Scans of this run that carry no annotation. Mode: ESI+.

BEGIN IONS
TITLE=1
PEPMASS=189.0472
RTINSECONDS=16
83.0098 375
84.0819 178
85.0251 114
101.0200 999
103.0170 119
111.0149 164
119.0308 715
129.0152 247
137.0407 313
147.0244 278
END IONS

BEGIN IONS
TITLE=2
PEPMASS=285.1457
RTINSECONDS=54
84.0805 160
112.0513 386
130.0880 50
138.0915 68
146.0584 54
152.0718 95
154.0604 98
180.1018 999
181.1054 103
188.0735 50
END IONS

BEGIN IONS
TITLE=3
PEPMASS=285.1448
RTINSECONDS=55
84.0808 106
112.0502 302
128.0703 94
138.0914 74
151.0656 64
152.1096 55
154.0622 121
176.0701 57
180.1024 999
181.1050 127
END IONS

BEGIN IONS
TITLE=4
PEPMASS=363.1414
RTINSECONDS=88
86.0345 133
146.0605 130
162.0562 109
164.0343 159
188.0702 191
205.1021 99
260.1048 396
278.1123 389
304.0931 999
305.0942 84
END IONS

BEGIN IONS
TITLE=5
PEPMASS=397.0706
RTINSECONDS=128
105.0333 142
144.0808 410
174.0233 964
192.0331 999
210.0436 718
217.0972 122
218.0130 300
228.0552 301
236.0219 434
254.0340 362
END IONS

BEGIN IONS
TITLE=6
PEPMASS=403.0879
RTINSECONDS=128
105.0333 701
147.0437 128
162.0546 103
222.0771 103
223.0941 106
224.0295 999
224.0891 146
225.0333 117
282.0676 104
295.1028 310
END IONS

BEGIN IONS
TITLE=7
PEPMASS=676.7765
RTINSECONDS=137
99.0445 147
101.0614 128
127.0379 136
138.0545 83
159.0652 276
462.2142 158
466.2387 97
665.2886 999
666.2927 370
667.2924 90
END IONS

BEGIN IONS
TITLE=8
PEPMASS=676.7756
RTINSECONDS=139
99.0440 116
101.0601 129
111.0437 86
127.0396 98
159.0656 297
208.0610 200
466.2378 78
665.2867 999
666.2916 290
667.2875 85
END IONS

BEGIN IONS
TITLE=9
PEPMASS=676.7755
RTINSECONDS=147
101.0598 183
127.0391 159
141.0548 100
159.0650 270
462.2081 107
469.0329 205
621.2975 102
665.2867 999
666.2908 308
667.2931 86
END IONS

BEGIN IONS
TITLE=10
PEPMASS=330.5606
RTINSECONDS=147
144.0454 58
162.0549 999
163.0577 82
202.0176 125
220.0282 80
238.0385 69
246.0068 194
264.0189 170
268.1922 77
282.0275 198
END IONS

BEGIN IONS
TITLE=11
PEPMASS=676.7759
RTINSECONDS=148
99.0434 114
101.0598 187
127.0389 140
138.0547 87
159.0649 321
184.0366 140
230.0430 102
462.2066 107
665.2875 999
666.2895 298
END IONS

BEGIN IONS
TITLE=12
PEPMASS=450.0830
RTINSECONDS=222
86.0962 44
120.0801 57
157.1311 53
228.0468 999
229.0496 137
256.0418 246
257.0471 56
273.0706 39
274.0522 163
275.0552 38
END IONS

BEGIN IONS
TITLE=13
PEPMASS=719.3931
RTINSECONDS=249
86.0963 165
136.0753 120
171.1486 119
199.1436 118
199.1796 566
227.1746 999
228.1775 154
326.2419 483
327.2468 131
425.3096 121
END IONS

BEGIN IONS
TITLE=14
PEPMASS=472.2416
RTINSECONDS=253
156.0762 161
180.1011 999
181.1040 130
211.0607 75
229.0737 118
303.1690 176
347.1576 158
351.1823 111
369.1924 97
451.1649 87
END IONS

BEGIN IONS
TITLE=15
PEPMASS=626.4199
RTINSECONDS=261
180.1016 49
298.2108 53
327.1664 451
466.2294 66
467.2384 48
541.0062 111
622.0230 45
623.0282 999
624.0312 304
626.4202 140
END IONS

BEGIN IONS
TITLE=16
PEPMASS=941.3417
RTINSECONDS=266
86.0960 95
120.0797 49
156.1022 56
201.1222 999
202.1246 100
227.1756 56
229.1172 252
234.1217 183
343.1597 313
595.2728 65
END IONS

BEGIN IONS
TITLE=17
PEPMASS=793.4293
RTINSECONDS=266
136.0749 109
199.1436 101
199.1796 452
227.1743 999
228.1776 133
326.2421 617
327.2462 125
425.3102 176
489.3041 98
499.2455 110
END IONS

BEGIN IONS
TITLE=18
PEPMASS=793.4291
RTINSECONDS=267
86.0962 128
136.0754 130
199.1431 104
199.1794 480
227.1743 999
228.1777 141
326.2425 577
327.2458 132
425.3107 178
499.2440 108
END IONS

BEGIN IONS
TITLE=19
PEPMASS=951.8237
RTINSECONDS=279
72.0810 219
214.1171 999
285.1545 338
400.1762 300
430.1534 473
499.2452 222
529.2210 337
747.8918 220
797.4305 244
846.9634 220
END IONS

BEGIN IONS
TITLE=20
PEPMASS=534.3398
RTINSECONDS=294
144.1022 69
241.1892 60
344.2213 132
345.2229 46
362.2309 999
363.2341 218
364.2372 33
447.2397 40
483.2593 55
534.3395 59
END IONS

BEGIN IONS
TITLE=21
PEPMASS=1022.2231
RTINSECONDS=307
159.1164 30
337.2513 73
355.2627 718
356.2649 171
373.2723 999
374.2760 283
375.2776 43
391.2821 619
392.2860 145
817.5724 58
END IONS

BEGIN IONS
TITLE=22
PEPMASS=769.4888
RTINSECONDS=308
95.0853 70
123.1164 49
137.1315 96
209.1524 64
223.1687 50
261.2207 48
279.2303 999
280.2338 193
355.2611 155
373.2730 68
END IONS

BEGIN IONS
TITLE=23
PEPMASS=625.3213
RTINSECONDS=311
393.9664 26
413.9745 22
455.9867 24
475.9921 32
477.9869 44
540.0023 128
541.0050 25
558.0150 41
622.0256 999
623.0279 293
END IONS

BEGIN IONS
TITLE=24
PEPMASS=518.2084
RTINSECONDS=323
166.0860 132
179.0940 146
214.0320 164
228.0471 92
393.1249 999
394.1282 235
395.1269 79
431.2456 78
449.2545 87
467.2660 101
END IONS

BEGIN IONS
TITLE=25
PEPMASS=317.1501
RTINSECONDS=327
124.0749 78
138.0897 74
180.1010 999
181.1055 146
204.0329 209
206.0477 212
222.0424 177
224.0582 142
240.0543 171
242.0694 106
END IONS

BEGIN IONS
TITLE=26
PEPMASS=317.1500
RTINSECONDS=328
123.0801 57
124.0761 126
138.0908 96
180.1008 999
181.1039 77
204.0313 242
206.0489 127
222.0435 245
224.0585 124
240.0528 181
END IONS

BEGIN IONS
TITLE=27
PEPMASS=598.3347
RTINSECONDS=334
146.0594 23
162.0542 999
163.0576 111
180.1008 24
190.0489 430
191.0528 48
208.0594 559
209.0628 66
355.2621 46
END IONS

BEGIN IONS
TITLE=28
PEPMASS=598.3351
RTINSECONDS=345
123.0431 143
162.0544 999
163.0573 140
180.1015 165
181.0852 146
190.0485 641
195.0980 150
208.0589 879
209.0717 154
353.2429 163
END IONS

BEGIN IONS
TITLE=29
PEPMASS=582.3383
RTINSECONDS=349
146.0591 999
147.0627 119
162.0547 64
174.0540 565
175.0575 64
192.0644 616
193.0671 80
208.0603 35
337.2524 28
355.2611 71
END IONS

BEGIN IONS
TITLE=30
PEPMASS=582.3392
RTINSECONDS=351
123.0418 74
146.0594 999
147.0626 58
162.0538 260
174.0545 486
190.0487 87
192.0645 357
193.0712 65
208.0585 100
355.2631 88
END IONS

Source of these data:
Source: Mus musculus
Instrument: maXis
Preparation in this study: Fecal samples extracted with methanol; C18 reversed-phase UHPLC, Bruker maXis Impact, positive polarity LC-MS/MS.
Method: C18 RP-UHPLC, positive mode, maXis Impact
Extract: methanol
Material: feces
Project: SEED Mouse Fecal
